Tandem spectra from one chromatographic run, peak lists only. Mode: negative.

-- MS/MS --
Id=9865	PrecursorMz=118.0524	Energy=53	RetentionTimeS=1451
# Mass|Relative
91.990|89
82.070|69
74.025|100
72.904|69
52.933|78

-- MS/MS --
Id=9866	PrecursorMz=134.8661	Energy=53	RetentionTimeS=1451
# Mass|Relative
134.867|58
98.085|8
92.026|100
89.025|22
66.010|18
65.015|31
57.067|9

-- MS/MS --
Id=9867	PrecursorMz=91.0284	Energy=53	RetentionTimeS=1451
# Mass|Relative
88.580|100
71.650|89
65.627|89
52.540|75
51.270|81

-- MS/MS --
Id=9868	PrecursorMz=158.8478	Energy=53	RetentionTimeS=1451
# Mass|Relative
158.848|89
91.991|100
87.624|56
74.390|51
56.756|42
55.634|44

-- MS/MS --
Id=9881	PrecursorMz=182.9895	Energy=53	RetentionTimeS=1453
# Mass|Relative
112.987|22
68.996|100

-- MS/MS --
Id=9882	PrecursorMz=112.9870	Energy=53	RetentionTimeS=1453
# Mass|Relative
112.987|4
92.024|2
91.993|3
91.989|2
91.964|2
68.996|100
61.919|2

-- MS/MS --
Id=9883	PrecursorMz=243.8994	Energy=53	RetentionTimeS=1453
# Mass|Relative
243.899|4
197.907|3
89.927|5
61.988|100
52.931|1

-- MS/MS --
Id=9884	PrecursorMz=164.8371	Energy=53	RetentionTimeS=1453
# Mass|Relative
164.838|100
120.023|13
87.075|12
78.959|24

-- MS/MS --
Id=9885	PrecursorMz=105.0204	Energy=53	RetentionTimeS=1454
# Mass|Relative
92.877|8
79.721|8
71.123|7
66.783|7
59.014|100
58.722|7
53.146|7
50.222|7

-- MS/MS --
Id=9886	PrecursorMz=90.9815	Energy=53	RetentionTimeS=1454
# Mass|Relative
88.514|89
78.305|100
74.896|87
62.526|68
60.980|72
55.033|78

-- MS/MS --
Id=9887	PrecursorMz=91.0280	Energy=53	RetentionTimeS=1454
# Mass|Relative
80.757|99
69.462|100
67.862|85
57.718|71

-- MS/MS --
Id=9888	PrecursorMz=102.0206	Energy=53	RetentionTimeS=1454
# Mass|Relative
91.989|100
86.181|62
52.814|55
52.229|56

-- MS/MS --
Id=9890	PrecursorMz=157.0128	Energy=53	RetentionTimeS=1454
# Mass|Relative
129.941|34
91.992|60
89.025|100
87.098|31

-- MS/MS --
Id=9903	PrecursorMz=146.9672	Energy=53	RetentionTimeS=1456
# Mass|Relative
61.988|100

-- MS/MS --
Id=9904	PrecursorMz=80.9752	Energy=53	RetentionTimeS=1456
# Mass|Relative
79.234|100
64.294|88
61.407|84
60.385|76
59.836|75

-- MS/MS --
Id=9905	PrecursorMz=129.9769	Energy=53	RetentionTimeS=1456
# Mass|Relative
98.052|3
88.041|3
67.966|2
61.988|100

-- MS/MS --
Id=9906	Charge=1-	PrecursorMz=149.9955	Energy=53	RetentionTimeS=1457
# Mass|Relative
111.137|74
104.893|100
100.711|92
59.904|71

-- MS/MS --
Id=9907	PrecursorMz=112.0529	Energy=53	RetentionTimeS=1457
# Mass|Relative
112.053|100
94.029|11
68.026|11
60.001|10
51.016|10

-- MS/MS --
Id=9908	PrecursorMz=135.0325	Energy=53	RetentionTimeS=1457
# Mass|Relative
135.033|73
92.026|100
89.025|29
66.010|14
65.015|32

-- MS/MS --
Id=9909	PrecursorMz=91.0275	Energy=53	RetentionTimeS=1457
# Mass|Relative
68.169|100
59.814|91
51.002|89

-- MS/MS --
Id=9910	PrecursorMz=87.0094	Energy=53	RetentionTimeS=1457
# Mass|Relative
66.424|93
60.258|100
52.761|85

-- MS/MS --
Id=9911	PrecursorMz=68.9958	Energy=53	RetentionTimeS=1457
# Mass|Relative
55.394|78
52.019|100
51.250|83

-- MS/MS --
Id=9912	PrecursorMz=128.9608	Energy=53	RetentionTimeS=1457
# Mass|Relative
92.404|32
89.234|32
84.944|100
76.761|30
63.905|27

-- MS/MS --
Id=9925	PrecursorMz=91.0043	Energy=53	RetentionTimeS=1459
# Mass|Relative
66.344|100
63.594|98

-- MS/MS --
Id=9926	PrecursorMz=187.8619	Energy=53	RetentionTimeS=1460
# Mass|Relative
187.862|7
159.880|41
141.869|60
61.988|100

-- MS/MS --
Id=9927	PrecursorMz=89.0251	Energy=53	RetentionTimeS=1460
# Mass|Relative
89.025|100
71.014|6
56.514|2
51.997|3
51.114|2

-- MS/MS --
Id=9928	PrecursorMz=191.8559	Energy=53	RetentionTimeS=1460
# Mass|Relative
163.875|30
145.864|44
102.009|5
97.950|5
91.990|5
84.081|5
61.988|100

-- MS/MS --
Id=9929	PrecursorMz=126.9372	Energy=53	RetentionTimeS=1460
# Mass|Relative
91.993|23
91.988|15
82.947|100

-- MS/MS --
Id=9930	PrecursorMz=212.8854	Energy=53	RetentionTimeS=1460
# Mass|Relative
120.900|100
91.994|23
91.989|17
88.916|13
61.988|73

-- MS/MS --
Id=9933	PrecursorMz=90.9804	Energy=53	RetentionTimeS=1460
# Mass|Relative
78.708|100
51.385|86

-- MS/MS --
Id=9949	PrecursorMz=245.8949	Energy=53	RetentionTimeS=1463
# Mass|Relative
125.017|2
93.128|1
68.996|2
61.988|100
60.906|1

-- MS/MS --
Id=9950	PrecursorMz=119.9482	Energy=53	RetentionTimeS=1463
# Mass|Relative
83.470|6
61.988|100
60.082|4

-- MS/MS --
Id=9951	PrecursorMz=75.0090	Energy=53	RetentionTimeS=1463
# Mass|Relative
75.009|100
66.227|11
65.092|11
51.284|11

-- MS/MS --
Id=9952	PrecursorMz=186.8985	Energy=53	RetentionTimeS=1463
# Mass|Relative
172.741|6
122.896|38
90.688|5
80.186|5
61.988|100
61.144|5
55.602|5
53.774|5

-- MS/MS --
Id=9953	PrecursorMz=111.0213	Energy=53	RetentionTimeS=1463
# Mass|Relative
111.021|82
91.994|76
91.989|100
79.980|48

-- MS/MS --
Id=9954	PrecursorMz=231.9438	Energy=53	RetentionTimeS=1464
# Mass|Relative
195.111|8
168.219|7
129.832|6
111.003|6
99.927|7
91.989|6
61.988|100
61.054|8

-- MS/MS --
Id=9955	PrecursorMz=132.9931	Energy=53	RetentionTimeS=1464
# Mass|Relative
91.992|22
84.888|17
68.996|100
68.993|18
53.937|15

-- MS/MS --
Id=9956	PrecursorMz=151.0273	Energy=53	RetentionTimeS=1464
# Mass|Relative
151.028|99
137.951|84
137.184|78
91.991|100

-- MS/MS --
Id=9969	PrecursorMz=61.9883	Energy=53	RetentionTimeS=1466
# Mass|Relative
61.988|100

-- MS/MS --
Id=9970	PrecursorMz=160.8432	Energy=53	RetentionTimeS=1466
# Mass|Relative
160.844|100
127.958|4
91.990|5
74.903|3
61.074|4
60.014|3

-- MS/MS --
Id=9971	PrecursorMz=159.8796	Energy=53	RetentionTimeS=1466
# Mass|Relative
159.880|68
141.869|100
91.989|15
72.975|15
66.064|14
61.988|61

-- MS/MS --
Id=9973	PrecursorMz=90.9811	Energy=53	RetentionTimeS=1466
# Mass|Relative
89.129|93
84.698|100
76.669|83
72.681|79
72.263|95
60.250|81
54.393|70

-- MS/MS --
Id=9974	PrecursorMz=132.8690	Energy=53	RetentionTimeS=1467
# Mass|Relative
132.869|100
112.987|19
76.693|14
68.996|78
62.382|13
59.598|11
54.407|14
53.666|13

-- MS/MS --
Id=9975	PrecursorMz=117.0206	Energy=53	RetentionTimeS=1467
# Mass|Relative
117.021|28
99.927|26
99.010|13
73.030|100
72.895|13

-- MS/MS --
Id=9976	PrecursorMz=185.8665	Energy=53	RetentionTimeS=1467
# Mass|Relative
157.885|38
139.874|48
91.990|11
61.988|100
57.976|8

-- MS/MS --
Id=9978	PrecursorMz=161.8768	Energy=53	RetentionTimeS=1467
# Mass|Relative
161.877|99
143.866|100
130.070|29
108.118|24
86.083|27

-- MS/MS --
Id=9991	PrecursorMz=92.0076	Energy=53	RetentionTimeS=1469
# Mass|Relative
84.956|100
70.899|96
70.631|90
68.845|86
67.163|97
66.777|98

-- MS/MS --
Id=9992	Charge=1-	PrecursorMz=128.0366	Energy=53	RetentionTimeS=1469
# Mass|Relative
128.037|100
101.727|4
81.095|3
62.795|4
54.218|3
51.336|3

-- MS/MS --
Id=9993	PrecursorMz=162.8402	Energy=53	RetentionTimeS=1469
# Mass|Relative
162.840|100
91.993|5
91.988|3
89.069|3
61.988|11
52.893|3

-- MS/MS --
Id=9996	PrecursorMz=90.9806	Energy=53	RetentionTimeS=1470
# Mass|Relative
65.909|89
64.037|100
63.054|91
50.958|90

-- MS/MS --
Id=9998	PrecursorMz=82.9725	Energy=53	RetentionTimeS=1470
# Mass|Relative
75.315|100
53.978|88

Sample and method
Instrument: Thermo Q Exactive Orbitrap
Sample: run type: pooled QC; treatment group: Quality Control; sample source: Quality Control; material: Duodenum
Data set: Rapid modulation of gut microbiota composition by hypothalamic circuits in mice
